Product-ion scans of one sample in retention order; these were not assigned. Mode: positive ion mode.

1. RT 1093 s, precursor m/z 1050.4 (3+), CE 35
995.4:30 1003.6:25 1015.4:34 1018.7:37 1019.3:28 1022.6:38 1024.9:56 1028.2:37 1029.0:100 1034.8:37

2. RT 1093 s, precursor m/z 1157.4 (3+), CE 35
367.3:19 1032.5:40 1061.0:50 1135.4:100

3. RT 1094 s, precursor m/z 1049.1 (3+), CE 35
975.7:37 994.4:42 1018.4:59 1021.6:88 1023.9:86 1027.4:100 1028.0:59 1033.7:77 1436.2:34 1491.3:46

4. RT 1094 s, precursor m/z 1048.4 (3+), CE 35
957.6:15 994.2:16 1011.2:17 1014.2:34 1017.8:31 1021.4:46 1023.6:36 1027.3:100 1033.4:18 1435.8:16

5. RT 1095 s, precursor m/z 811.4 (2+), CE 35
666.2:13 680.2:49 681.0:13 722.8:12 736.5:25 737.2:100 788.3:11 793.6:11 1165.5:14 1222.6:9

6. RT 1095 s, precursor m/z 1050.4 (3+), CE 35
995.4:50 1015.5:36 1016.5:22 1019.0:64 1022.6:51 1024.8:62 1028.3:100 1029.0:88 1034.7:50 1492.5:24

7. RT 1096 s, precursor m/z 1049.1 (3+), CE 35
973.3:25 994.6:15 1002.6:14 1014.7:37 1018.1:34 1022.0:30 1024.0:39 1027.8:100 1033.9:21 1491.3:18

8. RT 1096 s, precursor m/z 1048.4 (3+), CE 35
988.3:20 994.2:19 1014.2:29 1015.3:17 1017.7:49 1021.3:35 1023.7:49 1027.3:100 1033.4:52 1378.1:17

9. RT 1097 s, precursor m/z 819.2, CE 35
333.1:11 680.1:54 736.0:10 736.6:55 746.7:10 778.1:41 784.3:17 786.5:100 787.5:14 801.4:15

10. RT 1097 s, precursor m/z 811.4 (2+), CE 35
666.2:11 680.3:54 723.0:13 728.1:6 737.0:100 788.5:20 793.6:6 1164.6:8 1165.5:17 1222.5:6

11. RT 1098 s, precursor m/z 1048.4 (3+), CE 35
994.5:35 1000.9:28 1014.6:31 1015.8:30 1018.3:60 1021.7:68 1024.0:46 1027.4:100 1028.1:27 1033.9:39

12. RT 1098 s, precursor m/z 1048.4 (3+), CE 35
992.1:31 1000.6:33 1008.6:33 1014.2:33 1017.8:77 1021.5:78 1023.5:69 1027.3:100 1033.3:29 1435.3:26

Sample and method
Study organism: Spinacia oleracea
MS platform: LTQ-FT (Thermo Fisher Scientific)
Sample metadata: organism: Spinacia oleracea; cultivar: Nihon; tissue: leaf
Data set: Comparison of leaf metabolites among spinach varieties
